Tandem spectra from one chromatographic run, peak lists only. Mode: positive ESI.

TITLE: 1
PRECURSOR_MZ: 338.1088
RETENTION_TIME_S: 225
mass/charge,I
84.959,17
119.085,14
160.991,14
181.054,17
197.015,39
215.025,29
258.964,44
276.909,17
276.979,15
294.921,42
312.927,30
314.930,13
336.195,18
338.109,100
$$$$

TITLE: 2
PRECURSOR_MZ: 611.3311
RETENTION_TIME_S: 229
mass/charge,I
89.059,16
133.087,39
180.101,8
239.146,7
267.158,12
337.104,11
349.180,7
419.225,7
437.234,10
481.262,13
608.316,36
608.826,24
609.317,20
611.325,100
$$$$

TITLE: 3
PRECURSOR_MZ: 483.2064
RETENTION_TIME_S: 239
mass/charge,I
233.086,19
235.101,30
249.079,10
251.096,26
253.112,35
257.071,17
261.081,30
270.088,10
279.091,43
297.102,100
298.106,14
465.196,76
466.199,24
483.207,20
$$$$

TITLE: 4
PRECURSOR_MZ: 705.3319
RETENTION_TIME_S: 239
mass/charge,I
235.101,3
253.112,5
261.080,4
279.092,11
297.102,29
298.106,5
447.185,5
465.196,100
466.199,31
467.200,4
483.206,98
484.209,30
485.212,5
$$$$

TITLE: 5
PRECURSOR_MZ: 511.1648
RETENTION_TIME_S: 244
mass/charge,I
175.044,3
193.054,9
211.065,6
275.060,24
276.063,3
293.071,100
294.074,16
311.081,30
312.084,5
$$$$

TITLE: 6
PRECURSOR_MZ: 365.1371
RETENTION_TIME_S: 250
mass/charge,I
156.064,5
243.097,6
346.245,5
351.263,6
363.175,8
365.136,100
$$$$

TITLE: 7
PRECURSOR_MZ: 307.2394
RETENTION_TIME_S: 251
mass/charge,I
122.060,8
123.068,5
136.076,7
178.123,6
179.130,16
192.139,7
262.216,13
263.223,3
289.230,9
290.214,100
291.217,27
305.170,3
307.239,32
$$$$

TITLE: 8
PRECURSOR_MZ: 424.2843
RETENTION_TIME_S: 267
mass/charge,I
105.033,6
114.068,9
180.989,4
293.217,4
365.113,5
365.136,5
387.258,5
406.278,22
407.278,5
421.260,9
422.150,8
422.241,6
422.289,7
424.285,100
$$$$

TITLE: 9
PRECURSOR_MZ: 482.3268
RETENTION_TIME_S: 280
mass/charge,I
446.312,4
464.316,100
465.320,33
466.321,7
479.297,4
482.328,44
$$$$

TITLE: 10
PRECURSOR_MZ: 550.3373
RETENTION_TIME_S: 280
mass/charge,I
144.067,12
162.077,26
233.078,15
337.105,79
338.107,31
388.285,100
389.288,23
407.255,11
437.266,10
454.294,13
455.285,10
515.306,10
533.313,21
550.339,82
$$$$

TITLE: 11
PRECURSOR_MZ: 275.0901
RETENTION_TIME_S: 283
mass/charge,I
84.961,5
95.085,7
119.086,5
158.928,7
161.134,9
169.106,11
198.933,11
216.942,15
234.952,100
236.951,6
248.941,9
250.943,5
252.964,30
275.091,11
$$$$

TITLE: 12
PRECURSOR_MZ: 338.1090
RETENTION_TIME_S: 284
mass/charge,I
109.102,10
128.143,28
142.158,19
154.124,100
158.120,14
172.134,67
173.127,12
197.012,11
198.149,41
258.963,22
262.155,9
294.920,10
336.252,11
338.112,45
$$$$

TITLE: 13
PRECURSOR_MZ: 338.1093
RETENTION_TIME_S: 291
mass/charge,I
105.032,21
140.108,22
142.158,28
158.120,40
199.001,24
215.024,20
258.966,43
290.899,19
336.188,30
336.252,25
338.110,100
$$$$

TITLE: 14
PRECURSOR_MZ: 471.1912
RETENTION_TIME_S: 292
mass/charge,I
227.060,22
228.059,6
233.079,10
245.070,50
245.138,7
261.111,30
262.113,9
263.082,73
264.087,6
283.087,8
301.099,63
319.111,17
429.262,21
471.193,100
$$$$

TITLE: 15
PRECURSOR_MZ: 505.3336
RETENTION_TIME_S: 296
mass/charge,I
263.076,3
267.163,3
283.155,3
428.846,4
502.339,4
503.262,3
503.353,5
505.334,100
$$$$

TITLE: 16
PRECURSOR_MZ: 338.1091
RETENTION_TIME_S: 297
mass/charge,I
150.129,51
258.964,29
276.910,27
290.901,15
294.922,15
310.914,16
319.276,25
336.306,23
338.109,100
$$$$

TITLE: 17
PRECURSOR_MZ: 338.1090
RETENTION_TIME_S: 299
mass/charge,I
81.069,17
105.036,21
150.130,14
151.125,25
161.132,23
215.022,25
258.961,35
294.916,17
312.934,28
318.244,15
319.279,19
338.109,100
$$$$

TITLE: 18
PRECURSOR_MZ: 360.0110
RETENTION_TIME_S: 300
mass/charge,I
105.033,36
107.085,3
163.076,42
165.079,4
240.232,100
241.236,30
346.270,3
358.284,4
$$$$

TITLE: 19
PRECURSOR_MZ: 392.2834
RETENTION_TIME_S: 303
mass/charge,I
193.169,7
197.016,8
250.180,8
306.243,7
346.271,15
348.286,8
364.302,20
374.272,100
375.278,35
376.285,18
377.320,15
$$$$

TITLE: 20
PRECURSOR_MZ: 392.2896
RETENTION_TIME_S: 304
mass/charge,I
107.083,1
114.065,2
166.123,1
233.075,1
290.212,2
346.281,2
358.272,2
364.297,5
374.274,15
375.275,4
376.282,1
377.316,2
390.279,2
392.290,100
$$$$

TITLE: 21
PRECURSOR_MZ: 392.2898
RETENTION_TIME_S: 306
mass/charge,I
155.108,1
165.056,1
184.136,2
193.169,1
346.280,2
364.296,5
374.273,18
375.273,6
376.294,1
390.305,1
392.291,100
$$$$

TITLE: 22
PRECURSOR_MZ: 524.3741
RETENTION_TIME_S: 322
mass/charge,I
137.061,7
337.104,6
351.210,4
506.366,100
507.300,3
507.365,40
508.367,7
521.278,5
521.352,6
521.406,5
522.386,7
524.375,77
$$$$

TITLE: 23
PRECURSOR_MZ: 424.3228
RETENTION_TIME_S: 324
mass/charge,I
95.088,4
169.160,3
180.991,4
194.192,4
240.194,3
254.216,4
296.256,3
311.260,13
365.134,4
422.334,4
424.323,100
$$$$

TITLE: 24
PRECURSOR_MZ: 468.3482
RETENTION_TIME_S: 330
mass/charge,I
261.110,5
450.337,100
451.340,35
452.347,5
468.349,47
$$$$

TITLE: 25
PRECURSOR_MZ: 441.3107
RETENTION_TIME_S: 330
mass/charge,I
114.068,6
233.077,13
348.294,6
380.319,5
399.077,5
423.302,21
424.305,11
425.306,5
438.354,25
439.362,9
441.311,100
$$$$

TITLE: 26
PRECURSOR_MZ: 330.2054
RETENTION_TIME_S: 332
mass/charge,I
105.034,25
149.060,100
330.205,47
$$$$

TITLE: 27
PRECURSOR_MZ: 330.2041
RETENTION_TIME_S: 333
mass/charge,I
105.034,26
149.060,100
150.064,6
330.206,38
$$$$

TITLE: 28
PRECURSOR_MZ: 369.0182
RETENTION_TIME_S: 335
mass/charge,I
348.310,14
366.320,100
367.323,13
$$$$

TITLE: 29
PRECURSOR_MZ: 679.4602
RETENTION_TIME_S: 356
mass/charge,I
337.106,61
338.109,12
363.125,3
365.138,100
366.141,25
367.139,4
679.462,66
$$$$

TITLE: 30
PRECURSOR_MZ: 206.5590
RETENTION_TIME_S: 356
mass/charge,I
77.039,16
84.959,13
95.050,23
98.987,4
105.035,100
106.039,6
117.000,12
150.984,5
160.993,22
174.986,3
179.003,52
180.005,5
197.014,96
198.020,4
$$$$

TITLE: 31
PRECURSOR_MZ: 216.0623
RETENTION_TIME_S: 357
mass/charge,I
56.966,3
77.039,13
95.049,15
105.035,97
106.038,5
117.002,6
160.992,26
179.003,62
197.014,100
198.017,4
$$$$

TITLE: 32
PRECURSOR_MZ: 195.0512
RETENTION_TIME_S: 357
mass/charge,I
77.040,27
95.050,22
105.035,100
107.050,9
117.000,7
156.964,5
160.993,21
165.996,5
179.004,43
184.009,5
$$$$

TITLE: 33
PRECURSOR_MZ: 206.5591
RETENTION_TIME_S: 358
mass/charge,I
56.966,6
77.040,10
95.050,18
105.034,100
106.039,6
117.003,7
160.993,25
179.003,58
180.005,4
197.014,90
198.016,9
199.046,3
$$$$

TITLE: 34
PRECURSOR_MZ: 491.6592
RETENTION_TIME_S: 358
mass/charge,I
105.034,44
149.061,67
150.065,7
179.003,5
197.014,8
215.025,11
267.056,8
285.067,9
334.099,100
335.102,13
371.083,15
389.094,10
475.110,35
476.113,10
$$$$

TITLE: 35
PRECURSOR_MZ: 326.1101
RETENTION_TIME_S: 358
mass/charge,I
77.039,4
95.049,4
105.034,80
106.038,6
149.061,100
150.064,7
181.037,6
199.047,15
207.052,6
225.061,10
303.075,4
$$$$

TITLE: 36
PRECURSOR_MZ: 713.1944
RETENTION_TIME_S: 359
mass/charge,I
149.061,4
267.056,3
285.066,4
371.083,6
389.093,5
399.078,100
400.082,22
401.081,4
417.088,58
418.092,13
$$$$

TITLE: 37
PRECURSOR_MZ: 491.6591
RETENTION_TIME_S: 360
mass/charge,I
105.034,45
149.061,67
150.064,7
179.003,6
197.014,8
215.025,11
267.056,8
285.067,9
334.099,100
335.102,14
371.083,15
389.094,10
475.110,34
476.113,10
$$$$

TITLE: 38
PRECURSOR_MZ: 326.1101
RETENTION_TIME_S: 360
mass/charge,I
95.049,6
105.034,86
106.038,6
149.061,100
150.064,10
181.036,5
199.047,17
225.063,9
303.073,6
$$$$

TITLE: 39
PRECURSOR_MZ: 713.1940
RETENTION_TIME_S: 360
mass/charge,I
149.061,5
285.066,4
371.082,7
389.094,6
399.078,100
400.082,23
401.083,4
417.088,59
418.092,13
$$$$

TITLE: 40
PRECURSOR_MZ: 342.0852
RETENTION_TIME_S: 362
mass/charge,I
105.034,100
106.037,18
149.061,59
150.985,11
163.077,36
195.009,9
212.988,9
215.025,8
239.000,17
278.288,18
283.030,18
290.289,9
306.282,9
308.298,38
$$$$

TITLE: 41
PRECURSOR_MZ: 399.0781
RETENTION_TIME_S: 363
mass/charge,I
105.034,40
149.061,100
150.065,12
160.993,20
179.004,33
197.014,60
215.025,87
216.030,7
267.057,19
285.067,25
337.108,23
371.085,14
389.092,10
399.079,32
$$$$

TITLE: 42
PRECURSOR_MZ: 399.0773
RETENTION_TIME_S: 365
mass/charge,I
105.034,41
149.061,100
179.004,40
197.013,43
215.024,82
267.057,18
285.064,21
337.108,82
338.110,25
355.222,11
371.083,13
389.094,11
396.290,15
399.078,32
$$$$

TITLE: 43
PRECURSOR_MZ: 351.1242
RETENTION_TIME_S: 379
mass/charge,I
311.191,5
349.204,8
351.125,100
$$$$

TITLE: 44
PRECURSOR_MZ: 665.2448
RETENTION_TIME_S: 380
mass/charge,I
337.108,64
338.111,14
351.123,100
352.129,23
$$$$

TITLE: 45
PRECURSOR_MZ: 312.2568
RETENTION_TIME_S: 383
mass/charge,I
105.035,49
125.099,4
142.160,40
149.061,100
150.064,7
154.123,3
168.141,62
169.145,3
182.156,6
186.151,7
194.128,3
294.246,7
296.303,4
312.259,11
$$$$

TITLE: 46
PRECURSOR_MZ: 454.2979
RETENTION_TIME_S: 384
mass/charge,I
98.984,3
155.013,6
282.284,15
283.285,5
313.278,100
314.281,27
$$$$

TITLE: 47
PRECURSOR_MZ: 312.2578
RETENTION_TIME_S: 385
mass/charge,I
97.101,5
105.035,49
107.088,4
127.114,4
142.161,48
149.062,100
150.064,4
165.093,4
166.099,5
168.140,75
169.141,4
186.153,16
294.249,6
312.258,13
$$$$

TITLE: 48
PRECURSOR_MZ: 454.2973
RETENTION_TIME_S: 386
mass/charge,I
109.102,3
155.012,3
282.283,16
283.285,4
313.279,100
314.281,26
$$$$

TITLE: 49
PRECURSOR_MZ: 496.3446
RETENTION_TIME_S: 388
mass/charge,I
86.098,4
104.108,30
125.002,5
184.075,100
185.078,7
313.279,7
437.208,4
478.335,4
494.402,4
496.344,20
$$$$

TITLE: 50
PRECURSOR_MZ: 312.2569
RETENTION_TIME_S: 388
mass/charge,I
105.034,39
109.102,4
149.062,100
150.066,5
154.125,16
156.178,20
168.141,4
182.155,13
266.256,4
266.285,5
278.287,6
294.247,5
296.301,19
$$$$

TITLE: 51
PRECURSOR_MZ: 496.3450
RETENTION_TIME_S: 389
mass/charge,I
86.098,6
104.109,24
125.001,8
184.076,100
185.080,7
258.114,4
313.280,5
478.334,4
496.346,19
$$$$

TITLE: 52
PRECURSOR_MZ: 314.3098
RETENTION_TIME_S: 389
mass/charge,I
105.034,38
149.062,100
150.065,9
154.125,11
156.176,16
182.158,17
250.948,3
266.291,8
278.287,6
296.299,12
$$$$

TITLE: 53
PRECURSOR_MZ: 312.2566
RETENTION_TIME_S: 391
mass/charge,I
105.035,41
149.062,100
154.126,21
156.176,7
182.158,4
266.292,3
296.296,3
312.259,4
$$$$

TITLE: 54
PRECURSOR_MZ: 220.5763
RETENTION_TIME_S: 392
mass/charge,I
77.040,15
95.049,14
105.035,84
106.039,9
117.005,10
160.992,12
161.998,5
179.004,27
180.003,5
196.981,4
197.015,40
198.021,9
199.046,6
215.025,100
$$$$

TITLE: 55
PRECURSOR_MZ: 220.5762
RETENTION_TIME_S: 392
mass/charge,I
77.040,5
95.051,15
105.035,69
106.033,3
117.002,8
150.988,5
160.995,14
179.005,36
183.998,3
197.016,62
198.019,6
215.026,100
216.031,11
$$$$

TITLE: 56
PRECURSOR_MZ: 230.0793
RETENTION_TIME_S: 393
mass/charge,I
77.038,7
95.050,11
105.035,73
106.039,4
117.004,4
160.994,12
179.004,44
197.015,66
215.026,100
216.027,4
$$$$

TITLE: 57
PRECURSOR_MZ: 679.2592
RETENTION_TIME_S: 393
mass/charge,I
337.109,100
338.112,21
365.141,62
366.143,14
$$$$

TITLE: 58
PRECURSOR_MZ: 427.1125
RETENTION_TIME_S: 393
mass/charge,I
105.035,65
145.062,9
160.992,6
163.076,25
164.081,7
179.003,19
197.016,28
215.027,42
255.056,6
280.268,7
365.140,100
366.147,17
399.112,13
427.113,46
$$$$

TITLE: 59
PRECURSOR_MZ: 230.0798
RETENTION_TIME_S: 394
mass/charge,I
77.040,7
95.050,7
105.035,59
117.001,3
160.993,20
179.005,41
197.015,59
215.026,100
216.028,5
$$$$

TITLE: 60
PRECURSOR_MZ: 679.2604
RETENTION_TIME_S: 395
mass/charge,I
337.109,100
338.113,22
365.141,58
366.145,15
$$$$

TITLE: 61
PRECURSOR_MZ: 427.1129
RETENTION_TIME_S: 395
mass/charge,I
105.035,86
106.039,11
160.993,12
163.078,61
179.005,30
197.016,30
215.026,51
216.033,8
255.056,7
365.141,100
366.147,10
399.114,20
400.121,6
427.112,64
$$$$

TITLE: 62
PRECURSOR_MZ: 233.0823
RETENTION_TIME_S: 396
mass/charge,I
77.040,13
95.051,12
105.035,92
106.039,7
117.002,4
160.995,27
179.005,50
197.015,78
198.019,7
215.026,100
216.030,11
$$$$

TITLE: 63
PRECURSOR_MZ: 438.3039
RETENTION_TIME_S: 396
mass/charge,I
98.986,5
105.035,3
155.013,7
266.288,100
267.293,24
284.298,23
285.300,6
364.266,7
420.292,5
438.304,10
$$$$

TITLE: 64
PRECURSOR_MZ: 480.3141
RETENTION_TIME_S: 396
mass/charge,I
95.087,6
98.982,5
104.110,13
105.035,6
163.080,5
184.076,21
265.259,4
308.298,22
309.305,5
339.295,100
340.299,28
365.141,5
421.216,11
478.323,7
$$$$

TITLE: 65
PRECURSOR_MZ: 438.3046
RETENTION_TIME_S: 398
mass/charge,I
155.013,9
266.288,100
267.292,24
284.299,23
285.302,5
364.265,8
420.298,5
438.304,7
$$$$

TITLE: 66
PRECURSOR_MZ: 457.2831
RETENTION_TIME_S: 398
mass/charge,I
176.994,9
197.012,2
285.070,3
313.167,2
337.278,2
399.086,3
417.091,3
417.244,16
454.199,6
455.202,3
457.284,100
$$$$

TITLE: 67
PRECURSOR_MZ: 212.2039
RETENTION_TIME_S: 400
mass/charge,I
77.041,9
95.049,13
105.035,100
106.038,7
114.130,6
117.002,8
149.061,13
152.148,12
160.993,12
179.004,39
194.194,15
197.015,56
198.020,7
212.204,28
$$$$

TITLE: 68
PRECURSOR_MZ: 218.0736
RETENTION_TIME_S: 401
mass/charge,I
77.042,13
95.051,12
96.054,4
105.036,82
106.040,5
117.003,6
160.995,20
168.997,5
179.004,24
197.015,75
215.026,100
216.026,7
$$$$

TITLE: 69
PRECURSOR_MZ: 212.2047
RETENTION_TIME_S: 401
mass/charge,I
77.040,11
95.050,22
105.036,100
106.039,9
117.003,12
149.062,4
152.147,5
160.993,25
165.997,4
179.004,49
194.195,5
197.016,78
198.017,7
212.204,16
$$$$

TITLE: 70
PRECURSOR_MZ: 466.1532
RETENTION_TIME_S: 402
mass/charge,I
105.035,100
149.061,21
163.029,17
163.079,44
179.003,12
197.015,27
215.025,28
285.067,19
295.077,55
311.048,17
323.082,12
399.116,41
427.113,52
445.120,19
$$$$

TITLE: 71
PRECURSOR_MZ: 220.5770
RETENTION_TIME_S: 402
mass/charge,I
56.966,3
77.039,9
95.051,18
105.036,83
106.040,6
117.003,6
150.985,4
160.993,20
179.005,41
197.016,75
198.018,6
215.027,100
216.029,7
$$$$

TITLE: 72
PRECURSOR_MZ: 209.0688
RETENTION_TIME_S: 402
mass/charge,I
56.966,4
77.040,17
84.961,4
95.050,13
105.036,100
106.040,5
117.001,7
149.063,11
160.994,33
179.006,64
180.006,6
197.017,96
198.018,5
$$$$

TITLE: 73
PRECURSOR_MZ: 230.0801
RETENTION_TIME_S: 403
mass/charge,I
77.040,7
95.051,13
105.035,76
106.039,4
160.995,21
179.005,42
197.016,75
198.020,3
215.027,100
216.031,5
$$$$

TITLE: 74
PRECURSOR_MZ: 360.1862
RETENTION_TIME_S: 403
mass/charge,I
105.035,96
106.039,7
163.078,100
164.082,9
179.005,4
197.015,8
215.027,10
$$$$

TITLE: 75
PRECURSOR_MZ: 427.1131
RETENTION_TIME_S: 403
mass/charge,I
105.035,100
106.038,8
160.994,13
163.079,55
179.005,32
197.016,54
215.027,80
216.030,9
305.075,9
323.087,22
337.211,9
365.143,18
399.119,31
427.114,47
$$$$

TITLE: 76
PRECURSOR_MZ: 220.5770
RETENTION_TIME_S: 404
mass/charge,I
77.039,11
95.051,18
105.035,82
106.040,4
117.003,5
160.995,19
179.005,43
180.008,4
197.016,79
198.019,5
215.027,100
216.030,7
$$$$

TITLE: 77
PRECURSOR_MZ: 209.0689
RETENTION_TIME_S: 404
mass/charge,I
56.969,4
77.040,15
95.049,16
105.036,100
106.039,14
117.001,8
160.993,19
179.004,49
183.035,3
184.010,4
197.016,73
202.018,3
$$$$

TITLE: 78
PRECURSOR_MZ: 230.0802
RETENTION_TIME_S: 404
mass/charge,I
77.040,8
95.051,10
105.036,76
106.039,3
117.003,4
160.994,20
179.005,42
197.016,70
198.020,3
215.027,100
216.030,5
$$$$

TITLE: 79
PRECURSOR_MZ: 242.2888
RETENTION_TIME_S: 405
mass/charge,I
77.038,6
95.050,11
105.036,100
106.040,4
150.986,5
160.994,22
163.080,4
179.005,38
197.016,79
198.020,7
215.027,92
216.030,12
233.038,5
242.291,6
$$$$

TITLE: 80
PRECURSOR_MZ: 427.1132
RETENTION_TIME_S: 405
mass/charge,I
105.035,100
106.038,8
160.995,13
163.079,50
179.005,33
197.016,53
215.027,78
255.056,6
305.076,11
323.087,26
365.142,12
381.105,9
399.118,39
427.113,32
$$$$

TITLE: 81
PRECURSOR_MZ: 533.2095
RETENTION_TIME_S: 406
mass/charge,I
105.035,87
163.078,100
164.081,13
215.027,14
301.115,33
362.135,74
363.137,9
381.107,15
399.119,54
400.122,13
503.146,84
504.150,27
521.155,31
522.159,10
$$$$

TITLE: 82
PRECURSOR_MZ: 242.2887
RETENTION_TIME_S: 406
mass/charge,I
77.037,4
95.050,7
98.988,4
105.036,68
106.038,10
117.001,5
160.994,17
179.005,43
180.009,5
197.015,55
198.019,6
215.027,100
216.031,12
233.037,7
$$$$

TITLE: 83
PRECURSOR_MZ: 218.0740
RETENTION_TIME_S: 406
mass/charge,I
77.038,8
95.050,12
96.055,4
105.036,79
106.037,5
117.003,8
150.986,8
160.995,13
168.996,7
179.005,42
184.006,4
197.016,79
215.027,100
216.032,9
$$$$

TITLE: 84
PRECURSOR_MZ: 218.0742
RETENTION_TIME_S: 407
mass/charge,I
77.039,12
95.051,18
105.036,78
106.039,4
117.003,7
150.986,6
160.994,23
168.995,5
179.005,44
180.007,5
197.016,83
198.020,8
215.027,100
216.031,11
$$$$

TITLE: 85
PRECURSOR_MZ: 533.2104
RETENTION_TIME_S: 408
mass/charge,I
105.035,79
163.078,100
164.082,12
197.015,9
215.026,12
301.115,34
362.135,82
363.137,11
381.106,14
399.118,53
400.123,14
503.147,87
504.150,28
521.157,29
$$$$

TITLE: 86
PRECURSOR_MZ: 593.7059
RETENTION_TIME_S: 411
mass/charge,I
89.061,66
121.066,32
133.089,100
144.080,47
166.093,42
177.116,53
188.106,19
247.211,47
291.237,33
363.185,21
407.210,44
451.235,38
452.240,19
495.264,40
$$$$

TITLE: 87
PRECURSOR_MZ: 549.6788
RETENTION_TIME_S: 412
mass/charge,I
89.061,61
121.066,27
133.088,100
144.080,50
166.093,23
177.115,61
221.142,23
233.084,23
247.209,52
337.111,69
338.113,22
407.212,56
451.238,51
495.264,30
$$$$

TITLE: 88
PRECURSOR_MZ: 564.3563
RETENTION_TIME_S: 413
mass/charge,I
89.061,30
121.067,14
133.087,41
144.080,18
147.083,15
166.092,21
177.116,29
247.210,32
291.236,20
407.211,24
451.239,31
495.264,24
561.405,100
562.411,33
$$$$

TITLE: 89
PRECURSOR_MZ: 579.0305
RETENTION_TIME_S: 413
mass/charge,I
89.060,59
121.067,58
133.088,100
144.080,46
166.094,44
177.116,81
247.210,51
291.236,34
363.183,23
365.142,33
366.146,42
407.210,53
451.241,57
495.265,46
$$$$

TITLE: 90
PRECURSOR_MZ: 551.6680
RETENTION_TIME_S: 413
mass/charge,I
89.061,15
121.066,7
133.089,21
144.079,11
166.093,6
177.117,11
247.210,11
407.210,11
451.235,12
495.267,11
549.327,33
549.663,30
549.997,12
551.666,100
$$$$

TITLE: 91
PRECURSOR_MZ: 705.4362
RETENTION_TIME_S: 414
mass/charge,I
89.061,3
133.089,6
144.080,4
166.094,3
177.116,4
247.210,5
291.239,3
365.144,73
366.147,14
407.213,3
451.239,3
702.427,3
702.931,3
705.437,100
$$$$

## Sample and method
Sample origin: Homo sapiens
MS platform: impact
This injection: method: C18 RP-UHPLC, positive mode, Bruker Maxis Impact; material: Stool
Study: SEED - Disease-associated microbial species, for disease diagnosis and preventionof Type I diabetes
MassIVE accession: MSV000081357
